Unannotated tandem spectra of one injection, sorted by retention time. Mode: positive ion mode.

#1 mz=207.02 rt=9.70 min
[115.9642, 100%]|[156.9908, 23%]|[133.9747, 20%]|[184.0016, 8%]|[207.0175, 7%]|[165.9911, 6%]|[116.9724, 5%]|[165.1139, 4%]|[129.9798, 3%]|[138.9803, 2%]|[139.9884, 2%]

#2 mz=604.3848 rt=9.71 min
[177.1275, 100%]|[263.1641, 59%]|[207.1017, 53%]|[87.0442, 41%]|[121.0649, 19%]|[163.0754, 12%]|[219.1380, 7%]|[178.1309, 4%]|[264.1671, 4%]

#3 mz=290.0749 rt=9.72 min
[267.0585, 100%]|[290.0736, 53%]|[265.0430, 32%]|[163.0180, 17%]|[125.9978, 15%]|[91.9144, 7%]|[222.0015, 7%]|[166.9704, 6%]|[150.9930, 6%]|[91.9090, 5%]|[168.9699, 5%]|[248.9684, 4%]|[202.8934, 4%]|[142.8376, 4%]|[140.8267, 4%]|[121.9665, 4%]|[90.9864, 4%]|[146.0210, 4%]|[92.8723, 3%]|[54.0745, 3%]

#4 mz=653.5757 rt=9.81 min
[185.0296, 100%]|[653.5729, 74%]|[169.0351, 30%]|[171.0140, 28%]|[167.0192, 15%]|[494.1666, 9%]|[560.2405, 8%]|[91.9122, 7%]|[154.8405, 7%]|[513.7794, 7%]|[152.8865, 7%]|[179.1599, 6%]|[81.0699, 6%]|[216.1308, 6%]

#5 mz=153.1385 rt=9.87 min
[153.1387, 100%]|[112.0180, 51%]|[89.0021, 36%]|[111.0203, 18%]|[88.0044, 15%]|[98.0073, 14%]|[101.0110, 7%]|[117.9594, 7%]|[97.0096, 6%]|[113.0166, 6%]|[100.0143, 6%]|[90.0008, 5%]|[135.9701, 4%]|[140.9756, 4%]|[115.9642, 3%]|[121.0230, 3%]|[83.0479, 3%]|[96.0099, 3%]|[79.9969, 2%]|[133.9745, 2%]|[116.9719, 2%]|[118.9672, 2%]|[109.0148, 2%]|[141.9827, 2%]

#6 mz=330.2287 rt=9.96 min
[171.0139, 100%]|[239.1129, 36%]|[194.0299, 19%]|[153.0038, 18%]|[155.0195, 16%]|[223.1192, 9%]|[266.8734, 8%]|[307.2121, 8%]|[221.1029, 7%]|[284.8852, 5%]|[178.0353, 5%]|[327.1279, 5%]|[246.9909, 5%]|[175.2163, 4%]|[153.8399, 4%]

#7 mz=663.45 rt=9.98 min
[495.2661, 100%]|[439.2018, 54%]|[551.3257, 52%]|[383.1395, 39%]|[327.0785, 24%]|[607.3932, 20%]|[57.0704, 19%]|[551.2527, 7%]|[440.2088, 6%]|[582.5193, 5%]|[299.8785, 5%]|[89.9907, 5%]|[131.8298, 5%]|[75.0265, 5%]

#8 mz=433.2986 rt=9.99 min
[229.0016, 100%]|[433.2989, 51%]|[214.9857, 50%]|[213.0065, 29%]|[197.0117, 25%]|[281.1046, 21%]|[267.0904, 19%]|[252.0172, 17%]|[232.9957, 16%]|[283.0839, 9%]|[247.0119, 9%]|[198.9904, 8%]|[300.8704, 5%]|[142.9227, 5%]|[51.9119, 4%]|[145.0388, 4%]

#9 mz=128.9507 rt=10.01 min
[88.0758, 100%]|[86.0065, 10%]|[70.0654, 5%]|[109.0222, 4%]

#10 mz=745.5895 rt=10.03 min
[254.9624, 100%]|[254.9997, 78%]|[240.9846, 65%]|[325.0766, 50%]|[256.9786, 44%]|[270.9948, 43%]|[268.9779, 31%]|[409.1725, 28%]|[339.0948, 26%]|[274.9888, 14%]|[272.9744, 14%]|[423.1813, 9%]|[705.3577, 8%]|[619.6549, 8%]|[103.9283, 8%]|[440.3871, 7%]|[240.2275, 7%]|[56.9151, 5%]

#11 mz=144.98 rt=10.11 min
[121.9662, 100%]|[103.9556, 26%]|[62.9295, 25%]|[144.9822, 17%]|[131.9618, 3%]

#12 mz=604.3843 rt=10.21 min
[177.1274, 100%]|[207.1016, 52%]|[263.1640, 47%]|[87.0442, 38%]|[121.0647, 17%]|[163.0758, 14%]|[219.1381, 8%]|[178.1310, 7%]

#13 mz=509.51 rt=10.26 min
[282.2787, 100%]|[254.2476, 95%]|[281.2959, 32%]|[253.2639, 26%]|[226.2175, 22%]|[299.3050, 18%]|[271.2744, 18%]|[310.3103, 17%]|[254.2726, 6%]|[57.0704, 5%]|[255.2508, 5%]|[282.3087, 4%]|[309.3293, 4%]|[203.2387, 3%]|[225.2332, 3%]|[183.1231, 3%]|[53.0779, 3%]

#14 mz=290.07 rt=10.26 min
[267.0582, 100%]|[244.9045, 35%]|[265.0431, 34%]|[267.9197, 24%]|[125.9973, 17%]|[163.0176, 16%]|[202.8944, 10%]|[166.9695, 8%]|[150.9929, 8%]|[139.9225, 8%]|[243.9195, 7%]|[222.0009, 7%]|[266.9344, 7%]|[121.9663, 6%]|[268.0593, 6%]|[91.9127, 6%]|[186.0337, 5%]|[135.1425, 4%]|[219.0939, 4%]|[186.8456, 4%]

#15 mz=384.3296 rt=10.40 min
[384.3299, 100%]|[92.0527, 16%]|[112.8961, 4%]|[120.9505, 4%]|[102.8593, 3%]

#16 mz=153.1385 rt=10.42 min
[153.1387, 100%]|[112.0180, 31%]|[89.0020, 21%]|[111.0203, 9%]|[88.0043, 8%]|[98.0073, 7%]|[117.9595, 4%]|[113.0168, 3%]|[97.0097, 3%]|[101.0120, 3%]|[135.9698, 3%]|[100.0139, 2%]|[129.9324, 2%]|[96.0098, 2%]|[83.0479, 2%]|[90.0006, 2%]|[115.9641, 2%]|[116.9720, 2%]|[140.9753, 2%]|[111.9213, 1%]|[109.0152, 1%]|[126.0664, 1%]|[110.0126, 1%]|[95.0122, 1%]|[133.9745, 1%]|[138.9801, 1%]

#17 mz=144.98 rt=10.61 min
[121.9661, 100%]|[103.9556, 25%]|[62.9295, 23%]|[144.9821, 16%]|[131.9617, 3%]

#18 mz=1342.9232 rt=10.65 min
[495.2655, 100%]|[439.2032, 57%]|[663.4526, 45%]|[551.3278, 42%]|[607.3922, 42%]|[496.2684, 35%]|[664.4575, 29%]|[383.1408, 23%]|[608.3975, 17%]|[440.2067, 17%]|[552.3321, 15%]|[57.0704, 13%]|[327.0771, 4%]|[384.1442, 3%]|[697.6125, 2%]|[147.1173, 2%]

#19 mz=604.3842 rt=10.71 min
[177.1275, 100%]|[263.1642, 58%]|[207.1016, 49%]|[87.0442, 43%]|[121.0648, 16%]|[163.0760, 10%]|[219.1382, 7%]|[178.1307, 6%]|[264.1667, 3%]|[208.1045, 2%]

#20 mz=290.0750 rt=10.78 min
[267.0587, 100%]|[244.9042, 92%]|[267.9200, 65%]|[290.0739, 58%]|[243.9205, 31%]|[202.8935, 27%]|[265.0431, 22%]|[266.9348, 18%]|[163.0179, 17%]|[125.9975, 15%]|[121.9662, 14%]|[150.9926, 11%]|[139.9230, 10%]|[144.9826, 10%]|[225.9099, 6%]|[254.9004, 5%]|[151.1232, 5%]|[166.9703, 5%]|[149.0136, 5%]|[288.0592, 5%]|[222.0002, 4%]|[249.0504, 3%]|[103.9552, 3%]|[181.7975, 2%]|[165.8362, 2%]

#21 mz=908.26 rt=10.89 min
[91.0574, 100%]|[239.0948, 73%]|[73.0471, 69%]|[225.0431, 58%]|[299.0613, 58%]|[359.0285, 57%]|[167.0555, 56%]|[355.0699, 54%]|[114.0732, 39%]|[285.0104, 33%]|[300.0618, 31%]|[356.0707, 26%]|[360.0275, 25%]|[149.0445, 24%]|[221.0845, 21%]|[429.0895, 19%]|[361.0272, 19%]|[301.0587, 19%]|[357.0683, 18%]|[430.0898, 18%]|[240.0951, 16%]|[168.0556, 14%]|[286.0105, 13%]|[91.9122, 13%]|[190.0721, 12%]|[431.0881, 8%]|[241.0925, 8%]|[226.0431, 8%]|[281.0506, 8%]|[287.0065, 7%]|[341.0172, 5%]|[227.0413, 5%]|[344.9777, 5%]|[519.0400, 5%]|[390.0192, 4%]|[222.0856, 4%]

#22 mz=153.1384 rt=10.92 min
[153.1387, 100%]|[112.0180, 17%]|[89.0021, 10%]|[111.0203, 4%]|[98.0073, 4%]|[88.0044, 3%]|[113.0166, 3%]|[117.9595, 2%]|[100.0146, 2%]|[97.0093, 2%]|[140.9755, 1%]|[135.9701, 1%]|[79.9969, 1%]|[115.9640, 1%]|[90.0006, 1%]|[133.9747, 1%]

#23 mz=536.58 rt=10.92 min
[536.5756, 100%]|[282.2784, 13%]|[281.2941, 4%]|[299.0622, 4%]|[60.0448, 3%]|[467.8469, 3%]|[189.8844, 3%]|[312.3241, 3%]|[389.8341, 2%]|[299.3068, 2%]|[224.9709, 2%]|[74.9597, 2%]

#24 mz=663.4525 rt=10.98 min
[495.2660, 100%]|[551.3300, 68%]|[439.2039, 59%]|[383.1423, 58%]|[57.0703, 34%]|[607.3896, 30%]|[327.0787, 24%]|[552.3336, 11%]|[535.2264, 7%]|[652.3824, 6%]|[414.8919, 6%]|[570.5824, 6%]|[100.9262, 5%]|[81.0702, 5%]|[75.0959, 4%]

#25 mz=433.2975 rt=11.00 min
[229.0008, 100%]|[433.2972, 41%]|[214.9861, 31%]|[213.0069, 30%]|[197.0114, 12%]|[267.0896, 11%]|[283.0814, 10%]|[232.9967, 9%]|[281.1042, 9%]|[247.0114, 7%]|[297.0947, 6%]|[152.9028, 5%]

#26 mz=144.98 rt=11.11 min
[121.9662, 100%]|[103.9556, 24%]|[62.9295, 21%]|[144.9822, 18%]|[131.9617, 3%]|[135.9819, 2%]

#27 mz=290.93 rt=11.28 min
[244.9041, 100%]|[267.9197, 57%]|[267.0584, 41%]|[202.8939, 37%]|[121.9657, 17%]|[243.9202, 13%]|[266.9357, 11%]|[125.9973, 11%]|[265.0414, 8%]|[245.9196, 8%]|[144.9820, 5%]|[254.8997, 5%]|[268.0613, 5%]|[225.9088, 5%]|[277.9156, 5%]|[151.1230, 5%]|[166.9695, 5%]|[139.9223, 4%]|[150.9921, 4%]|[258.9197, 3%]|[204.8915, 3%]|[163.0175, 3%]|[268.9330, 3%]|[149.0141, 3%]|[281.9326, 3%]|[248.9256, 3%]|[269.0531, 3%]|[282.9721, 3%]|[282.9362, 3%]|[90.0879, 2%]|[258.8448, 2%]|[153.9865, 2%]

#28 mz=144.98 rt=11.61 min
[121.9661, 100%]|[103.9556, 25%]|[62.9295, 22%]|[144.9822, 17%]|[131.9617, 3%]

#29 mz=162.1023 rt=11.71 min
[162.1025, 100%]|[122.0711, 25%]|[122.0837, 19%]|[121.0760, 7%]|[135.0915, 5%]|[119.0605, 5%]|[138.9927, 4%]|[137.9801, 3%]|[136.0869, 2%]|[145.0755, 2%]|[134.0710, 2%]|[120.0555, 2%]|[140.0817, 2%]|[94.0652, 2%]|[120.0810, 2%]|[123.9643, 2%]|[123.0788, 1%]|[80.0496, 1%]|[121.0396, 1%]|[138.9832, 1%]|[135.0661, 1%]|[147.0787, 1%]|[64.9275, 1%]|[81.0448, 1%]|[95.0603, 1%]|[123.0872, 1%]|[135.0548, 1%]|[146.0717, 1%]|[96.0447, 1%]|[118.0651, 1%]

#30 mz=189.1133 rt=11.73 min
[123.9644, 100%]|[189.1121, 50%]|[146.9803, 47%]|[124.9680, 26%]|[107.0604, 23%]|[172.0869, 21%]|[64.9284, 18%]|[148.0868, 17%]|[147.9845, 16%]|[105.9538, 10%]|[149.0819, 8%]|[106.9046, 5%]|[121.9662, 4%]|[137.9800, 4%]|[165.9848, 3%]|[173.0807, 3%]|[147.0914, 3%]|[108.0560, 3%]|[149.0705, 3%]|[144.9821, 3%]|[106.9570, 2%]|[166.9811, 2%]

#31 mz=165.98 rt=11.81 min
[142.9670, 100%]|[124.0870, 68%]|[84.9598, 37%]|[125.0823, 31%]|[165.9830, 28%]|[83.0606, 25%]|[148.0869, 22%]|[125.9724, 15%]|[125.9641, 13%]|[83.9299, 12%]|[84.9458, 12%]|[116.9720, 10%]|[115.9641, 8%]|[125.9537, 8%]|[102.9563, 8%]|[123.9550, 7%]|[125.0712, 7%]|[143.9658, 7%]|[102.9483, 6%]|[149.0824, 6%]|[84.9379, 6%]|[107.0604, 5%]|[124.9560, 5%]|[102.0220, 4%]|[125.9857, 4%]|[156.9814, 4%]|[101.9404, 3%]|[113.9638, 3%]|[119.9510, 3%]|[102.9703, 3%]|[139.9887, 3%]|[59.0609, 2%]|[67.0294, 2%]

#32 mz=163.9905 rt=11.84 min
[121.9579, 100%]|[113.9637, 76%]|[123.9548, 66%]|[72.9374, 23%]|[131.9742, 23%]|[154.9902, 23%]|[80.9315, 22%]|[139.9683, 14%]|[82.9284, 12%]|[100.0243, 11%]|[140.9907, 10%]|[90.9477, 9%]|[141.9654, 9%]|[140.9730, 5%]|[98.9419, 4%]|[123.0403, 4%]|[122.9615, 4%]|[82.0140, 3%]|[127.9792, 3%]|[71.9296, 3%]|[100.9388, 3%]|[118.0348, 3%]|[55.9349, 3%]|[163.9882, 2%]

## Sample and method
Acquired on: Q Exactive
Run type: blank
Method: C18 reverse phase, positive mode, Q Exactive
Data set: ONR Primary - plasma
